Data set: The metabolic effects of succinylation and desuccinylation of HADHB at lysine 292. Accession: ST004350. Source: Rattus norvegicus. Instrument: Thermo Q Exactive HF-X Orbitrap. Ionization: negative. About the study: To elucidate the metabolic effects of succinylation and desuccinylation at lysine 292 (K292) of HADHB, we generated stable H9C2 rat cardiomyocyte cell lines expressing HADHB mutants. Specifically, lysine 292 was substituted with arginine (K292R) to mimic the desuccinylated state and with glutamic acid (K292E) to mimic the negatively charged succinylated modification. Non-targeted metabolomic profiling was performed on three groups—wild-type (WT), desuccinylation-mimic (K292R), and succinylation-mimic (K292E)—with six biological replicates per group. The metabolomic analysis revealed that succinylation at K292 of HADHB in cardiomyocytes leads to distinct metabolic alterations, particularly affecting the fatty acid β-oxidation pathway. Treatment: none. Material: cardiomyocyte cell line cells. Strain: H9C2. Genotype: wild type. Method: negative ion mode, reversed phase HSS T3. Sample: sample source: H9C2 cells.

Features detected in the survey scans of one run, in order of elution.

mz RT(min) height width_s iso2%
329.1524 6.41 1.6e6 4 -
266.1481 6.41 1.3e6 7 -
119.0287 6.41 1.2e6 8 -
450.2961 6.41 8.7e5 13 -
672.5001 6.41 7.3e5 13 -
359.0482 6.42 6.1e6 6 -
525.3052 6.42 5.6e6 36 -
242.0813 6.42 5.3e6 5 -
766.5447 6.42 3.6e6 4 -
300.0260 6.42 3.5e6 7 -
697.4656 6.42 3.4e6 4 -
215.1642 6.42 3.3e6 11 -
301.0230 6.42 2.4e6 4 -
227.2007 6.42 2.2e6 9 -
235.0974 6.42 2.2e6 4 -
778.5629 6.42 2.2e6 28 -
191.0187 6.42 1.7e6 52 -
435.2501 6.42 1.6e6 25 -
261.1120 6.42 1.4e6 7 -
253.2172 6.42 1.3e6 15 -
249.1858 6.42 1.2e6 4 -
118.3035 6.42 1.0e6 4 -
158.0810 6.42 1.0e6 12 -
636.1500 6.42 8.7e5 10 -
217.1232 6.42 7.4e5 4 -
846.6224 6.43 3.5e6 24 -
724.5287 6.43 2.9e6 5 -
601.3299 6.43 2.0e6 7 -
290.1752 6.43 2.0e6 5 -
465.3163 6.43 1.8e6 16 -
805.5770 6.43 1.7e6 4 -
768.5516 6.43 1.5e6 8 -
353.2330 6.43 1.3e6 7 -
365.2663 6.43 1.3e6 26 -
223.2064 6.43 1.2e6 3 -
832.6005 6.43 1.2e6 10 -
743.5495 6.43 1.1e6 13 -
283.1545 6.43 8.6e5 10 -
435.0010 6.43 7.1e5 7 -
792.5716 6.45 4.9e6 29 -
766.5362 6.45 3.8e6 12 -
178.1233 6.45 3.7e6 5 -
293.1964 6.45 2.8e6 9 -
193.1590 6.45 2.5e6 7 -
457.2572 6.45 1.3e6 13 -
152.0341 6.45 1.1e6 6 -
146.0362 6.46 5.3e6 5 -
161.0594 6.46 4.9e6 7 -
265.1295 6.46 1.7e6 4 -
380.2789 6.46 1.7e6 6 -
765.5416 6.46 1.7e6 29 -
227.1281 6.46 9.9e5 15 -
638.1441 6.46 8.5e5 4 -
864.5708 6.46 7.4e5 7 -
600.3256 6.47 6.6e6 11 -
523.2867 6.47 5.0e6 33 -
425.0508 6.47 1.6e6 8 -
481.3119 6.47 1.6e6 32 -
726.5429 6.47 1.6e6 21 -
349.2153 6.47 1.5e6 6 -
247.2181 6.47 1.5e6 10 -
133.0647 6.47 1.5e6 5 -
794.5598 6.47 1.3e6 4 -
115.0025 6.47 1.1e6 16 -
378.2408 6.47 1.0e6 4 -
390.0772 6.47 9.5e5 7 -
144.9906 6.47 6.8e5 10 -
255.1970 6.48 4.7e6 7 -
582.3747 6.48 3.5e6 33 -
265.0909 6.48 3.3e6 5 -
177.0372 6.48 2.5e6 5 -
327.1002 6.48 1.8e6 4 -
277.1444 6.48 1.5e6 10 -
777.5736 6.48 1.4e6 7 -
824.5735 6.48 1.4e6 19 -
869.6005 6.48 1.2e6 7 -
859.5305 6.48 1.0e6 7 -
697.3574 6.48 9.3e5 6 -
753.5638 6.48 7.5e5 4 -
427.0493 6.48 7.5e5 7 -
209.1539 6.48 7.4e5 6 -
738.5361 6.48 5.7e5 4 -
327.2175 6.50 4.7e6 9 -
466.3290 6.50 3.7e6 16 -
167.0195 6.50 1.8e6 9 -
687.5381 6.50 1.7e6 10 -
309.2060 6.50 1.2e6 30 -
527.2996 6.50 1.2e6 5 -
237.0582 6.50 1.1e6 4 -
311.2227 6.51 6.7e6 16 -
84.0081 6.51 4.9e6 12 -
293.1587 6.51 2.8e6 5 -
403.3631 6.51 2.4e6 4 -
267.1600 6.51 1.9e6 12 -
408.2514 6.51 1.3e6 6 -
701.5277 6.51 1.3e6 8 -
367.3573 6.51 8.5e5 8 -
745.5670 6.51 7.7e5 6 -
779.5676 6.51 7.3e5 5 -
353.1804 6.51 7.0e5 5 -
144.0656 6.51 6.4e5 8 -
372.0669 6.52 4.1e6 8 -
253.1435 6.52 2.9e6 8 -
241.1440 6.52 2.2e6 6 -
197.0959 6.52 2.2e6 5 -
315.1741 6.52 2.1e6 7 -
400.3415 6.52 1.9e6 4 -
794.5478 6.52 1.2e6 4 -
743.5386 6.52 1.0e6 10 -
75.5575 6.52 6.3e5 4 -
233.1040 6.52 5.9e5 6 -
263.1645 6.53 3.8e6 6 -
208.0975 6.53 3.2e6 6 -
242.2126 6.53 2.8e6 5 -
389.0756 6.53 2.7e6 8 -
526.4816 6.53 2.6e6 4 -
373.0643 6.53 2.1e6 7 -
235.1692 6.53 2.1e6 5 -
287.1869 6.53 1.8e6 13 -
414.3582 6.53 1.6e6 4 -
253.1804 6.53 1.5e6 13 -
528.2817 6.53 1.5e6 6 -
149.0087 6.53 1.3e6 8 -
181.1589 6.53 1.3e6 4 -
617.2718 6.53 1.1e6 9 -
721.5026 6.53 1.1e6 23 -
727.5426 6.53 9.2e5 11 -
698.5154 6.53 9.0e5 10 -
129.0908 6.53 6.3e5 6 -
226.1529 6.53 5.5e5 4 -
136.8617 6.53 5.5e5 6 -
185.0807 6.53 5.2e5 5 -
231.1597 6.55 6.1e6 5 -
413.1976 6.55 2.0e6 5 -
474.2836 6.55 1.6e6 16 -
257.2113 6.55 1.4e6 8 -
530.2824 6.55 8.7e5 6 -
85.0283 6.55 6.5e5 4 -
118.9683 6.55 6.0e5 7 -
325.2008 6.56 2.4e6 7 -
225.0505 6.56 1.6e6 5 -
435.2873 6.56 6.6e5 4 -
194.9875 6.56 5.9e5 4 -
207.1380 6.57 1.4e6 10 -
301.1111 6.57 1.4e6 13 -
299.2219 6.57 8.1e5 4 -
417.3221 6.57 6.8e5 5 -
454.3244 6.58 3.1e6 4 -
570.3218 6.58 2.7e6 5 -
540.3281 6.58 2.7e6 7 -
494.2524 6.58 2.5e6 19 -
433.2840 6.58 2.0e6 4 -
438.2628 6.58 1.7e6 8 -
809.5186 6.58 1.6e6 3 -
888.6277 6.58 1.6e6 3 -
98.8262 6.58 1.1e6 4 -
639.5309 6.58 8.9e5 3 -
477.3138 6.58 8.6e5 3 -
297.2064 6.58 8.4e5 5 -
330.7610 6.58 7.3e5 4 -
241.1802 6.60 4.8e6 17 -
346.2277 6.60 1.8e6 5 -
466.2956 6.60 1.2e6 7 -
219.1386 6.60 1.0e6 7 -
569.2697 6.60 7.7e5 5 -
183.1382 6.61 5.5e6 13 -
223.1331 6.61 2.2e6 6 -
626.3434 6.61 2.1e6 9 -
476.2792 6.62 6.0e6 10 -
188.9508 6.62 1.2e6 35 -
125.0683 6.62 1.1e6 8 -
109.0829 6.63 6.6e6 6 -
937.6296 6.63 4.4e6 6 -
437.2693 6.63 4.1e6 7 -
872.6786 6.63 3.4e6 4 -
97.1873 6.63 1.6e6 4 -
476.3125 6.63 1.3e6 4 -
392.3475 6.63 1.3e6 4 -
211.0794 6.63 1.0e6 20 -
125.0728 6.63 7.2e5 6 -
578.3444 6.65 6.3e6 7 -
433.3160 6.65 3.9e6 6 -
333.1198 6.65 1.4e6 53 -
269.1210 6.65 1.4e6 10 -
239.0759 6.65 1.2e6 15 -
109.2103 6.65 1.1e6 4 -
157.1145 6.65 1.0e6 3 -
432.3119 6.66 6.3e6 5 -
109.0873 6.66 4.5e6 6 -
109.3339 6.66 3.0e6 6 -
109.3383 6.66 2.0e6 6 -
509.3520 6.66 2.0e6 6 -
275.1650 6.66 1.4e6 7 -
963.6320 6.66 1.1e6 5 -
78.2709 6.66 8.0e5 4 -
349.0547 6.67 5.8e6 4 48
222.0758 6.67 2.3e6 4 -
434.3229 6.67 2.1e6 5 -
229.1804 6.67 1.9e6 22 -
92.0204 6.67 1.8e6 4 -
